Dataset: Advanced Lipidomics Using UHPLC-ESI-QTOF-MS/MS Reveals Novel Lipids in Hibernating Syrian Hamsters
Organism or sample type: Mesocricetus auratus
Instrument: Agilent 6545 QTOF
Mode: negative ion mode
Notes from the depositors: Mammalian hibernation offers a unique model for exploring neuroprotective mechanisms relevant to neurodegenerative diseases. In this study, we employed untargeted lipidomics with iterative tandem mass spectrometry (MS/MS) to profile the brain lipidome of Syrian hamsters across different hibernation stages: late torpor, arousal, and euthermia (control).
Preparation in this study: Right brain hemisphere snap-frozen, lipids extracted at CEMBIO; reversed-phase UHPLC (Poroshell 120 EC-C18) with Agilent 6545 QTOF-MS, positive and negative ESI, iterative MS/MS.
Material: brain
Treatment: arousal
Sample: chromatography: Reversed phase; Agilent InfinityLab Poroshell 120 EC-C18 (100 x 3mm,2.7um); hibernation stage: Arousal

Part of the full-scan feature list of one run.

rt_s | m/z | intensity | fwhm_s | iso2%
43 | 181.992 | 1.7e3 | 3 | -
43 | 471.074 | 1.7e3 | 3 | -
43 | 230.067 | 1.7e3 | 2 | -
43 | 175.023 | 1.6e3 | 2 | -
43 | 1049.036 | 1.6e3 | 2 | -
43 | 162.023 | 1.6e3 | 2 | -
43 | 185.056 | 1.6e3 | 3 | -
43 | 204.051 | 1.5e3 | 3 | -
43 | 116.035 | 1.5e3 | 3 | -
43 | 1043.970 | 1.4e3 | 2 | -
43 | 133.991 | 1.3e3 | 2 | -
43 | 202.071 | 1.3e3 | 3 | -
43 | 287.077 | 1.3e3 | 3 | -
43 | 162.042 | 1.3e3 | 2 | -
43 | 250.054 | 1.3e3 | 3 | -
43 | 317.100 | 1.2e3 | 3 | -
43 | 126.056 | 1.2e3 | 3 | -
43 | 274.104 | 1.1e3 | 2 | -
43 | 320.062 | 1.1e3 | 2 | -
43 | 158.046 | 1.0e3 | 4 | -
43 | 100.077 | 1.0e3 | 3 | -
43 | 103.040 | 1.0e3 | 6 | -
43 | 103.002 | 1.0e3 | 3 | -
43 | 225.005 | 9.7e2 | 3 | -
43 | 275.089 | 9.4e2 | 4 | -
43 | 369.042 | 7.7e2 | 2 | -
43 | 304.049 | 7.6e2 | 4 | -
43 | 202.036 | 6.9e2 | 2 | -
44 | 221.045 | 4.9e3 | 2 | -
44 | 172.988 | 3.9e3 | 3 | -
44 | 154.013 | 3.5e3 | 2 | -
44 | 189.040 | 3.4e3 | 2 | -
44 | 205.050 | 3.2e3 | 3 | -
44 | 101.072 | 3.1e3 | 3 | -
44 | 192.032 | 2.8e3 | 2 | -
44 | 287.050 | 2.6e3 | 2 | -
44 | 149.060 | 2.3e3 | 1 | -
44 | 182.045 | 2.2e3 | 4 | -
44 | 158.938 | 2.2e3 | 2 | -
44 | 966.000 | 2.0e3 | 4 | -
44 | 100.040 | 2.0e3 | 4 | -
44 | 138.056 | 1.9e3 | 3 | -
44 | 131.035 | 1.8e3 | 4 | -
44 | 231.098 | 1.7e3 | 3 | -
44 | 207.066 | 1.7e3 | 1 | -
44 | 195.030 | 1.7e3 | 3 | -
44 | 248.024 | 1.7e3 | 3 | -
44 | 222.045 | 1.7e3 | 3 | -
44 | 958.971 | 1.6e3 | 4 | -
44 | 110.025 | 1.6e3 | 3 | -
44 | 280.103 | 1.4e3 | 2 | -
44 | 203.069 | 1.3e3 | 3 | -
44 | 109.040 | 1.2e3 | 9 | -
44 | 233.046 | 1.2e3 | 6 | -
44 | 247.059 | 1.2e3 | 3 | -
44 | 223.025 | 1.1e3 | 3 | -
44 | 193.015 | 9.8e2 | 2 | -
44 | 232.083 | 8.4e2 | 3 | -
44 | 162.894 | 5.3e3 | 2 | -
44 | 160.896 | 4.8e3 | 2 | -
44 | 232.045 | 2.4e3 | 5 | -
44 | 221.081 | 2.1e3 | 2 | -
44 | 130.992 | 1.4e3 | 3 | -
44 | 197.081 | 8.3e2 | 5 | -
45 | 181.965 | 3.4e3 | 2 | -
45 | 203.020 | 3.1e3 | 2 | -
45 | 243.062 | 2.5e3 | 4 | -
45 | 188.020 | 2.2e3 | 2 | -
45 | 185.994 | 2.0e3 | 1 | -
45 | 215.032 | 1.9e3 | 2 | -
45 | 233.080 | 1.7e3 | 9 | -
45 | 101.002 | 1.2e3 | 3 | -
45 | 292.058 | 8.7e2 | 5 | -
45 | 194.987 | 8.2e2 | 2 | -
45 | 159.029 | 8.1e2 | 3 | -
45 | 370.970 | 7.6e2 | 2 | -
45 | 113.024 | 5.0e3 | 3 | -
45 | 201.038 | 4.5e3 | 2 | -
45 | 171.027 | 4.4e3 | 2 | -
45 | 222.134 | 4.0e3 | 3 | -
45 | 1085.893 | 4.0e3 | 3 | -
45 | 148.980 | 3.3e3 | 2 | -
45 | 239.076 | 3.2e3 | 3 | -
45 | 1083.983 | 2.8e3 | 3 | -
45 | 257.077 | 2.7e3 | 5 | -
45 | 222.097 | 2.6e3 | 2 | -
45 | 209.066 | 2.4e3 | 2 | -
45 | 242.076 | 2.4e3 | 2 | -
45 | 143.043 | 1.7e3 | 3 | -
45 | 213.015 | 1.6e3 | 3 | -
45 | 305.023 | 1.5e3 | 2 | -
45 | 430.072 | 1.4e3 | 2 | -
45 | 282.155 | 1.3e3 | 2 | -
45 | 244.985 | 1.3e3 | 3 | -
45 | 236.021 | 1.2e3 | 4 | -
45 | 340.960 | 1.1e3 | 1 | -
45 | 131.013 | 1.1e3 | 2 | -
45 | 283.114 | 1.0e3 | 4 | -
45 | 129.056 | 9.6e2 | 4 | -
45 | 308.033 | 6.9e2 | 2 | -
